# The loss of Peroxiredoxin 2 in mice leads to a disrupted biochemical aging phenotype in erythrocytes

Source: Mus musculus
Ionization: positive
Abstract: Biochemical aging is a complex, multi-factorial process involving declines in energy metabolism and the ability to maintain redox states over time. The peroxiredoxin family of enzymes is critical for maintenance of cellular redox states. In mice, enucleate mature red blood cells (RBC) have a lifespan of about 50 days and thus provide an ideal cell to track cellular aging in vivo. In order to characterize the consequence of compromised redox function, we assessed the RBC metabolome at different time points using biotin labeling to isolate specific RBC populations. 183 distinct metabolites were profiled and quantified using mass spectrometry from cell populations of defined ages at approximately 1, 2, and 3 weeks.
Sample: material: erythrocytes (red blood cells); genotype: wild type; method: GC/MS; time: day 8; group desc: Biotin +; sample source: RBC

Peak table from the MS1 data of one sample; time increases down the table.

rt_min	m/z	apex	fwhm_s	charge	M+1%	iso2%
3.02	233.3	1.6e5	2	-	-	-
3.03	250.3	9.9e4	2	-	-	-
3.03	248.2	6.7e4	2	-	-	-
3.04	197.2	9.4e4	2	-	-	-
3.05	249.4	6.3e4	1	-	-	-
3.05	206.5	2.6e5	2	-	-	-
3.05	281.1	2.4e5	3	-	-	-
3.06	203.7	1.2e5	2	-	-	-
3.06	209.1	1.0e5	2	-	-	-
3.06	213.6	9.9e4	2	-	-	-
3.06	214.4	7.4e4	3	-	-	-
3.07	113.0	1.7e5	2	-	-	-
3.08	283.2	6.9e4	5	-	-	-
3.08	67.7	6.8e4	2	-	-	-
3.09	169.6	6.0e4	2	-	-	-
3.09	114.6	9.2e4	1	-	-	-
3.10	115.1	2.3e5	3	-	-	-
3.10	97.9	6.0e4	3	-	-	-
3.10	206.3	9.0e4	3	-	-	-
3.11	241.8	2.0e5	2	-	-	-
3.11	258.3	1.1e5	2	-	-	-
3.11	66.0	2.3e5	2	-	-	-
3.11	166.1	1.9e5	1	-	-	-
3.12	145.2	2.4e5	3	-	-	-
3.12	158.2	9.3e4	1	-	-	-
3.12	113.1	9.1e4	2	-	-	-
3.12	142.2	7.8e4	2	-	-	-
3.14	135.1	1.1e5	1	-	-	-
3.14	243.0	1.1e5	2	-	-	-
3.14	114.5	1.1e5	2	-	-	-
3.15	150.2	1.7e5	1	-	-	-
3.15	121.1	8.5e4	1	-	-	-
3.15	137.0	8.0e4	2	-	-	-
3.16	206.3	6.6e4	3	-	-	-
3.16	83.2	7.5e4	2	-	-	-
3.17	186.4	1.1e5	1	-	-	-
3.17	205.9	8.3e4	2	-	-	-
3.17	117.2	9.3e4	1	-	-	-
3.17	170.3	9.1e4	2	-	-	-
3.18	96.1	8.4e4	2	-	-	-
3.18	244.1	7.8e4	1	-	-	-
3.18	183.1	2.3e5	1	-	-	-
3.18	151.1	2.2e5	2	-	-	-
3.18	67.0	2.2e5	2	-	-	-
3.18	137.0	2.2e5	1	-	-	-
3.18	79.0	2.1e5	1	-	-	-
3.18	117.0	2.1e5	2	-	-	-
3.18	145.2	2.0e5	2	-	-	-
3.18	182.1	1.8e5	2	-	-	-
3.18	139.1	1.6e5	1	1	16	17
3.18	103.1	1.6e5	2	-	-	-
3.18	115.1	1.3e5	3	-	-	-
3.18	95.0	1.1e5	2	-	-	-
3.18	107.0	1.0e5	1	-	-	-
3.18	114.3	1.0e5	1	-	-	-
3.18	105.2	9.7e4	2	-	-	-
3.18	92.2	8.9e4	1	-	-	-
3.18	104.2	8.7e4	1	-	-	-
3.18	94.4	7.4e4	2	-	-	-
3.18	80.2	6.8e4	2	-	-	-
3.19	51.1	1.4e5	3	-	-	-
3.19	130.8	1.3e5	7	-	-	-
3.19	180.4	1.3e5	2	-	-	-
3.19	125.1	9.0e4	1	-	-	-
3.19	94.0	6.5e4	1	-	-	-
3.19	60.1	2.1e5	1	-	-	-
3.19	88.3	1.2e5	1	-	-	-
3.20	86.1	1.3e5	6	-	-	-
3.20	190.9	1.8e5	2	-	-	-
3.21	99.6	1.7e5	1	-	-	-
3.21	132.6	9.5e4	2	-	-	-
3.21	283.3	6.5e4	1	-	-	-
3.23	205.8	8.5e4	2	-	-	-
3.23	84.2	6.6e4	4	-	-	-
3.24	95.4	6.6e4	2	-	-	-
3.26	96.1	1.2e5	2	-	-	-
3.26	52.2	6.1e4	2	-	-	-
3.27	97.2	1.2e5	1	1	12	-
3.27	267.1	6.8e4	4	-	-	-
3.27	131.2	7.1e4	2	-	-	-
3.28	146.0	7.5e4	2	-	-	-
3.28	170.0	7.0e4	2	-	-	-
3.28	126.1	6.2e4	1	-	-	-
3.29	93.1	1.8e5	2	-	-	-
3.29	153.1	1.7e5	1	1	11	-
3.29	95.0	1.7e5	1	-	-	-
3.29	117.1	1.3e5	2	-	-	-
3.29	150.2	1.1e5	2	-	-	-
3.29	61.1	8.9e4	2	-	-	-
3.29	60.1	8.0e4	2	-	-	-
3.29	83.3	8.0e4	1	-	-	-
3.29	68.2	6.4e4	3	-	-	-
3.30	116.1	1.1e5	3	-	-	-
3.30	94.5	1.1e5	2	-	-	-
3.30	282.1	9.5e4	3	-	-	-
3.30	115.1	6.6e4	2	-	-	-
3.30	145.2	1.0e5	3	-	-	-
3.30	63.3	7.6e4	2	-	-	-
3.30	103.1	7.5e4	2	-	-	-
3.30	84.0	5.9e4	2	-	-	-
